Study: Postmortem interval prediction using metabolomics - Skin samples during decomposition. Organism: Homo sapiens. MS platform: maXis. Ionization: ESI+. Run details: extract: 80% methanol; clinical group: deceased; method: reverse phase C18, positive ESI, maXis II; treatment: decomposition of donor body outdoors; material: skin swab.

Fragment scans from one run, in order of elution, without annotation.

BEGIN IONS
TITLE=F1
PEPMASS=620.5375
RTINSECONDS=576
105.0634 80
143.1117 102
165.0786 78
167.1055 60
175.1497 71
195.0892 78
204.9810 54
208.1297 58
227.1441 104
227.1939 999
228.2007 275
229.1969 80
255.2303 70
256.2374 60
264.1836 48
321.1946 78
327.0587 49
331.2997 57
337.1426 54
347.2530 61
377.3359 58
395.3598 70
422.3319 79
604.5131 84
604.5889 51
605.3267 69
617.4506 62
620.5444 584
END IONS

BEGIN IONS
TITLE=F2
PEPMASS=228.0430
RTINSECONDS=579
109.1022 113
152.1251 137
200.0482 124
201.9543 71
228.0418 999
END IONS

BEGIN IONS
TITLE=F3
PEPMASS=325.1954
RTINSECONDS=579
154.0571 296
247.2512 183
325.1910 999
END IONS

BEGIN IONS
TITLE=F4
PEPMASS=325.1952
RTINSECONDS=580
175.0463 749
194.8683 852
239.1506 323
247.0530 999
291.1993 705
323.1952 587
END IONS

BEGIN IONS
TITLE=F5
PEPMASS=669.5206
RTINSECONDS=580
163.1534 192
177.1298 107
181.1308 134
199.0677 155
212.1881 184
228.2049 385
239.2216 152
247.1670 107
257.9406 131
302.2453 150
320.2649 131
323.2393 123
325.2862 171
339.1991 120
360.2301 118
365.1128 147
383.2106 128
385.2361 251
387.2317 115
397.3228 107
587.4725 118
635.4899 171
652.5596 125
666.4478 112
666.5622 150
667.5156 128
667.5631 286
669.5225 999
END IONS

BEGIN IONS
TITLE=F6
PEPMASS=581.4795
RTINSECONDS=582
195.1398 54
227.1880 97
228.2024 102
244.1307 44
254.1826 40
262.2650 76
263.2311 34
264.2531 43
279.1992 40
283.1988 28
297.2665 44
299.1571 40
323.2625 34
337.0751 45
381.2570 41
410.2860 44
411.3041 39
411.3793 41
427.0930 42
493.9408 29
544.5001 50
562.5060 73
562.5334 50
563.5334 36
565.4750 29
578.4692 43
578.5225 35
581.4759 999
END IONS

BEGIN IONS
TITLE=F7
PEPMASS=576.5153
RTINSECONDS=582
183.2000 53
227.1141 60
227.2000 999
228.2029 231
262.2302 48
317.2462 55
359.3065 46
364.9913 44
377.2993 45
377.3295 62
504.9617 61
559.4797 85
576.5202 290
END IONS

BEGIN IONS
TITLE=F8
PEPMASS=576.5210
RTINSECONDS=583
143.1083 54
181.1949 68
207.2040 68
224.9627 64
225.7514 72
227.1369 57
227.1977 999
228.2026 282
256.2109 74
259.1975 57
261.1162 64
261.1515 61
262.2234 55
262.2493 61
264.1618 93
300.2819 57
337.0349 54
337.0657 75
337.1013 92
365.1402 67
377.2502 55
377.3074 74
380.2437 61
544.4628 53
559.5151 100
573.4299 86
574.4462 75
576.5288 229
END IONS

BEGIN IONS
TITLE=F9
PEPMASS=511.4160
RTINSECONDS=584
227.0867 44
227.1318 120
228.1455 27
307.2506 40
405.3436 54
444.3484 22
475.4433 37
494.4332 31
511.4133 999
END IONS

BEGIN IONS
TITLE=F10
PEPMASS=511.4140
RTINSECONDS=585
226.1833 169
227.0700 130
227.1458 201
228.1489 173
254.2496 126
256.2728 197
310.3318 208
349.1078 165
511.4129 999
END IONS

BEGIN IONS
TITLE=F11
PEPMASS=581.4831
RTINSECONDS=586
96.0839 102
183.1465 73
227.2070 63
228.1784 70
229.1790 65
251.2581 65
263.1685 71
263.2590 61
268.2597 73
281.0644 49
284.2582 37
325.2272 52
513.4130 40
545.4600 29
545.4953 78
563.4664 40
563.5232 112
567.5047 34
574.4711 28
576.3412 28
579.4521 96
579.5191 53
581.4767 999
END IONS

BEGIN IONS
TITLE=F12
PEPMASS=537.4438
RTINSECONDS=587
121.0966 717
175.0909 541
227.2035 999
233.0549 435
238.1090 282
310.3081 446
311.1756 494
351.2992 423
365.1402 470
408.3769 494
481.0038 400
517.4314 270
535.3916 458
END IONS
